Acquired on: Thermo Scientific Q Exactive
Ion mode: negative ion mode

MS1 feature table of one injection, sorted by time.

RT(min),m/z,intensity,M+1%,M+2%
6.16,395.192,6.3e4,-,-
6.16,680.957,6.1e4,-,-
6.16,148.950,5.8e4,-,-
6.16,153.092,5.6e4,-,-
6.16,289.129,5.4e4,-,-
6.16,249.016,5.1e4,-,-
6.16,535.291,4.8e4,-,-
6.16,403.197,4.6e4,-,-
6.16,417.249,4.5e4,-,-
6.16,225.113,4.4e4,-,-
6.16,127.077,4.3e4,-,-
6.16,125.097,4.2e4,-,-
6.16,327.181,4.1e4,-,-
6.16,475.255,3.9e4,-,-
6.16,516.951,3.6e4,-,-
6.17,230.039,3.1e5,-,-
6.17,311.169,2.4e5,16,-
6.17,105.955,2.0e5,-,-
6.17,164.039,1.8e5,-,-
6.17,325.184,1.8e5,-,-
6.17,99.045,1.8e5,-,-
6.17,317.160,1.3e5,-,-
6.17,193.065,1.2e5,-,-
6.17,297.153,1.1e5,-,-
6.17,224.165,1.1e5,-,-
6.17,244.130,1.0e5,-,-
6.17,145.050,9.3e4,-,-
6.17,495.281,8.8e4,-,-
6.17,461.276,8.3e4,-,-
6.17,321.192,7.7e4,-,-
6.17,95.050,7.6e4,-,-
6.17,320.092,7.2e4,-,-
6.17,301.166,7.1e4,-,-
6.17,347.171,6.8e4,-,-
6.17,217.108,6.5e4,-,-
6.17,273.134,6.5e4,-,-
6.17,511.276,5.4e4,-,-
6.17,163.063,5.0e4,-,-
6.17,177.092,5.0e4,-,-
6.17,291.145,4.8e4,-,-
6.17,315.145,4.8e4,-,-
6.17,303.181,4.7e4,-,-
6.17,139.077,4.6e4,-,-
6.17,196.011,4.5e4,-,-
6.17,158.910,4.5e4,-,-
6.17,461.239,4.4e4,-,-
6.17,598.954,4.4e4,-,-
6.17,195.102,4.2e4,-,-
6.17,359.208,3.8e4,-,-
6.17,75.028,3.8e4,-,-
6.17,307.140,3.5e4,-,-
6.18,159.002,2.7e5,-,-
6.18,123.057,1.1e5,-,-
6.18,168.002,7.2e4,-,-
6.18,87.020,6.8e4,-,-
6.18,450.980,6.5e4,-,-
6.18,373.187,5.6e4,-,-
6.18,129.976,5.2e4,-,-
6.18,151.051,4.5e4,-,-
6.18,261.134,4.0e4,-,-
6.18,156.912,1.0e5,-,-
6.18,163.040,4.7e4,-,-
6.18,167.065,3.9e4,-,-
6.18,120.987,3.4e4,-,-
6.19,99.047,8.5e4,-,-
6.19,114.020,4.6e4,-,-
6.19,112.923,4.1e4,-,-
6.19,155.033,3.1e4,-,-
6.20,116.929,2.5e5,-,-
6.20,347.103,5.8e4,-,-
6.20,162.940,4.5e4,-,-
6.20,199.134,4.5e4,-,-
6.20,256.996,4.4e4,-,-
6.21,130.061,2.6e5,-,-
6.21,164.072,1.0e5,-,-
6.21,168.030,3.9e4,-,-
6.21,119.947,3.8e4,-,-
6.22,131.091,5.7e4,-,-
6.22,434.948,4.2e4,-,-
6.22,105.038,3.5e4,-,-
6.22,98.949,3.3e4,-,-
6.22,141.065,3.2e4,-,-
6.23,148.906,1.4e5,-,-
6.23,122.061,3.5e4,-,-
6.23,166.984,3.4e4,-,-
6.24,101.981,1.2e5,-,-
6.24,147.963,5.5e4,-,-
6.24,112.999,4.0e4,-,-
6.25,103.025,6.4e4,-,-
6.26,158.939,3.1e5,-,-
6.26,150.921,1.6e5,-,-
6.26,119.976,1.6e5,-,-
6.26,164.042,1.3e5,-,-
6.26,135.045,1.3e5,-,-
6.26,145.971,4.0e4,-,-
6.26,139.020,3.2e4,-,-
6.26,161.884,3.2e4,-,-
6.27,88.004,2.5e5,-,-
6.27,165.038,2.1e5,-,-
6.27,253.086,1.3e5,-,-
6.27,135.971,1.0e5,-,-
6.27,236.971,7.3e4,-,-
6.27,123.858,5.6e4,-,-
6.28,140.965,3.0e5,-,-
6.28,218.006,2.2e5,-,-
6.28,159.887,1.2e5,-,-
6.28,152.919,8.5e4,-,-
6.28,112.041,7.6e4,-,-
6.28,368.977,6.7e4,-,-
6.28,132.930,4.0e4,-,-
6.28,169.051,3.9e4,-,-
6.29,130.931,8.3e4,-,-
6.29,352.946,5.2e4,-,-
6.29,122.976,3.2e4,-,-
6.30,164.984,5.8e4,-,-
6.30,139.015,3.5e4,-,-
6.31,159.939,1.2e5,-,-
6.31,124.984,1.1e5,-,-
6.31,157.994,8.0e4,-,-
6.31,161.936,5.3e4,-,-
6.31,106.041,5.2e4,-,-
6.31,117.929,5.1e4,-,-
6.31,216.900,3.3e4,-,-
6.31,196.025,3.1e4,-,-
6.32,145.006,5.5e4,-,-
6.32,154.947,4.8e4,-,-
6.32,110.025,4.5e4,-,-
6.32,136.040,4.4e4,-,-
6.33,92.975,1.2e5,-,-
6.33,165.040,8.5e4,-,-
6.33,191.020,5.7e4,-,-
6.33,125.036,3.8e4,-,-
6.33,186.077,3.1e4,-,-
6.34,72.009,7.3e4,-,-
6.34,173.118,3.0e4,-,-
6.35,103.040,2.8e5,-,-
6.35,103.004,1.7e5,-,-
6.35,204.970,5.5e4,-,-
6.35,201.983,3.3e4,-,-
6.35,163.988,3.1e4,-,-
6.36,202.029,7.8e4,-,-
6.36,196.073,4.7e4,-,-
6.36,183.005,4.3e4,-,-
6.36,176.984,3.1e4,-,-
6.37,177.077,1.3e5,-,-
6.37,146.059,4.2e4,-,-
6.37,117.075,3.2e4,-,-
6.38,234.976,1.8e5,-,-
6.38,141.895,7.6e4,-,-
6.38,161.082,7.5e4,-,-
6.38,124.052,6.2e4,-,-
6.38,149.046,5.1e4,-,-
6.39,127.051,3.4e5,-,-
6.39,158.989,1.5e5,-,-
6.39,123.946,1.4e5,-,-
6.39,116.035,1.1e5,-,-
6.39,220.996,6.9e4,-,-
6.39,213.015,5.9e4,-,-
6.39,128.045,5.0e4,-,-
6.39,146.054,4.6e4,-,-
6.39,159.103,4.3e4,-,-
6.39,289.039,3.3e4,-,-
6.39,257.139,3.0e4,-,-
6.40,137.025,1.4e5,-,-
6.40,143.046,1.4e5,-,-
6.40,231.087,8.0e4,-,-
6.40,130.051,7.3e4,-,-
6.40,243.124,6.3e4,-,-
6.40,102.020,6.1e4,-,-
6.40,90.028,5.3e4,-,-
6.40,314.946,5.0e4,-,-
6.40,191.092,4.0e4,-,-
6.40,126.020,3.5e4,-,-
6.40,100.926,3.4e4,-,-
6.40,142.925,3.0e4,-,-
6.41,125.945,1.1e5,-,-
6.41,182.920,7.9e4,-,-
6.41,249.047,6.1e4,-,-
6.41,168.013,4.3e4,-,-
6.41,331.050,4.3e4,-,-
6.41,161.885,3.9e4,-,-
6.41,158.082,3.6e4,-,-
6.41,153.031,3.1e4,-,-
6.42,259.119,1.3e5,-,-
6.42,286.974,7.2e4,-,-
6.42,233.103,6.9e4,-,-
6.42,291.145,5.5e4,-,-
6.42,120.038,5.0e4,-,-
6.42,167.044,4.8e4,-,-
6.42,94.972,4.6e4,-,-
6.42,268.041,4.4e4,-,-
6.42,303.145,3.8e4,-,-
6.43,159.066,2.7e5,-,-
6.43,174.992,2.4e5,-,-
6.43,133.051,1.3e5,-,-
6.43,203.092,6.3e4,-,-
6.43,143.892,3.7e4,-,-
6.43,118.030,3.4e4,-,-
6.44,143.915,2.0e5,-,-
6.44,139.897,1.8e5,-,-
